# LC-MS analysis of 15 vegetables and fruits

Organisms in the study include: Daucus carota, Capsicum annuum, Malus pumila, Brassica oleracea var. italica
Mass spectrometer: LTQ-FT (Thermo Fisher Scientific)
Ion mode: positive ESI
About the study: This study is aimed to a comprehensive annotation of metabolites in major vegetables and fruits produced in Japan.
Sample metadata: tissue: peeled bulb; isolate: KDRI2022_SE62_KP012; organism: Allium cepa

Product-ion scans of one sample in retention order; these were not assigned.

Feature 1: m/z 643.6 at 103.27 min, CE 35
335.4;1000 | 336.4;352 | 625.8;101 | 643.7;100 | 625.1;93 | 594.2;88 | 337.5;80 | 607.2;57 | 371.4;49 | 308.3;47 | 612.1;44 | 372.2;43 | 555.1;43 | 576.4;40 | 445.6;39 | 560.3;36 | 583.5;34 | 548.5;32 | 448.3;30 | 585.7;30 | 333.1;29 | 558.1;25 | 344.7;24 | 533.3;24 | 353.6;24 | 580.2;23 | 429.2;23 | 401.5;22

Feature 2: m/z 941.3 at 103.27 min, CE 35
431.2;1000 | 430.4;861 | 470.9;710 | 370.9;657 | 356.2;522 | 645.1;510 | 583.6;489 | 327.1;472 | 403.0;459 | 267.0;446 | 886.8;398 | 675.1;395 | 495.8;336 | 646.0;326 | 713.9;283 | 551.4;281 | 285.9;274 | 347.9;269 | 895.1;269 | 373.3;264 | 417.0;244 | 809.8;242 | 698.8;241 | 923.5;235 | 629.5;233 | 281.2;232 | 880.5;231 | 609.3;214

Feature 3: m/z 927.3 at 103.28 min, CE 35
927.5;1000 | 909.9;722 | 859.7;619 | 865.7;604 | 908.9;563 | 821.6;441 | 645.7;430 | 497.4;422 | 647.1;419 | 877.5;417 | 397.5;383 | 479.6;383 | 851.4;379 | 883.7;377 | 603.7;342 | 839.9;342 | 309.4;311 | 891.7;310 | 869.0;305 | 297.3;280 | 471.8;277 | 889.5;276 | 635.4;274 | 585.6;273 | 416.3;264 | 781.9;257 | 684.8;253 | 773.4;253

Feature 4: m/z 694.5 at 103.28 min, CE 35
663.4;1000 | 607.3;57 | 645.4;45

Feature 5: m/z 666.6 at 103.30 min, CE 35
617.3;1000 | 635.2;401 | 648.0;356 | 649.5;290 | 599.3;168 | 581.3;158 | 585.5;155 | 620.3;152 | 551.4;141 | 621.0;114 | 345.7;114 | 635.8;105 | 575.2;101 | 363.1;74 | 603.3;73 | 474.2;71 | 648.7;69 | 606.4;68 | 229.4;66 | 305.1;61 | 243.0;59 | 541.2;56 | 466.5;54 | 321.3;54 | 553.4;52 | 399.3;51 | 562.3;50 | 342.5;50

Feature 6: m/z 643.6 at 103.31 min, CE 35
335.4;1000 | 336.4;272 | 625.6;138 | 643.4;97 | 585.5;79 | 611.9;79 | 308.3;69 | 333.5;55 | 555.4;47 | 576.2;42 | 594.4;38 | 445.8;35 | 337.4;34 | 355.1;32 | 607.5;28 | 371.2;28 | 543.4;27 | 565.2;26 | 494.2;23 | 583.4;22 | 313.2;22 | 513.2;20

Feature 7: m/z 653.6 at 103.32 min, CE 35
383.4;1000 | 605.3;664 | 384.2;534 | 215.1;480 | 587.4;443 | 636.6;360 | 200.9;320 | 401.1;280 | 635.8;241 | 341.3;224 | 333.2;214 | 389.2;214 | 229.0;201 | 355.3;201 | 369.3;199 | 371.2;174 | 382.6;171 | 590.8;168 | 402.3;162 | 623.0;157 | 191.0;127 | 187.0;119 | 317.0;119 | 351.2;113 | 233.1;105 | 385.2;95 | 422.5;93 | 606.0;93

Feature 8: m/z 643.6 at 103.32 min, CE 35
335.3;1000 | 336.4;833 | 627.4;678 | 595.0;511 | 577.2;351 | 626.6;325 | 309.4;296 | 586.6;274 | 323.4;260 | 609.2;230 | 373.0;226 | 321.7;196 | 612.8;190 | 343.5;184 | 337.3;174 | 544.4;174 | 581.2;173 | 599.3;172 | 573.8;166 | 489.5;165 | 557.0;163 | 523.3;144 | 313.1;141 | 327.3;136 | 476.8;126 | 539.1;125 | 206.1;121 | 643.7;120

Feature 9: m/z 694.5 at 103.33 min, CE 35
663.3;1000 | 607.3;60 | 645.4;30 | 627.5;22 | 676.8;21

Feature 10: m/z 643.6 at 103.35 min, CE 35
335.3;1000 | 625.5;158 | 336.4;97 | 585.5;57 | 355.0;53 | 356.1;45 | 266.9;40 | 599.5;39 | 569.2;38 | 507.5;36 | 333.7;35 | 549.3;34 | 554.9;29 | 308.4;29 | 307.3;28 | 563.5;27 | 535.6;25 | 372.4;24 | 483.3;22 | 415.3;22 | 576.1;21 | 532.2;20

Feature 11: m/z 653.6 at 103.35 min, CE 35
383.3;1000 | 605.4;579 | 384.3;539 | 622.9;335 | 636.7;316 | 369.3;287 | 401.3;261 | 219.0;225 | 355.1;203 | 587.3;195 | 406.8;167 | 215.0;165 | 402.3;156 | 351.2;153 | 201.0;149 | 371.4;139 | 313.4;126 | 281.1;119 | 333.3;117 | 390.0;110 | 343.1;108 | 249.3;105 | 591.2;103 | 569.6;98 | 243.0;97 | 623.6;90 | 341.1;90 | 604.1;88

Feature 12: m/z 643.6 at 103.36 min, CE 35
335.4;1000 | 336.4;736 | 627.6;412 | 626.4;371 | 577.3;354 | 595.2;264 | 337.3;199 | 609.0;189 | 469.0;188 | 613.2;168 | 333.3;167 | 535.3;167 | 371.5;163 | 308.4;161 | 475.4;135 | 586.4;121 | 490.8;118 | 473.1;108 | 209.1;106 | 549.5;98 | 461.3;98 | 581.2;97 | 267.0;92 | 211.1;81 | 279.5;81 | 563.5;79 | 309.4;76 | 523.1;75
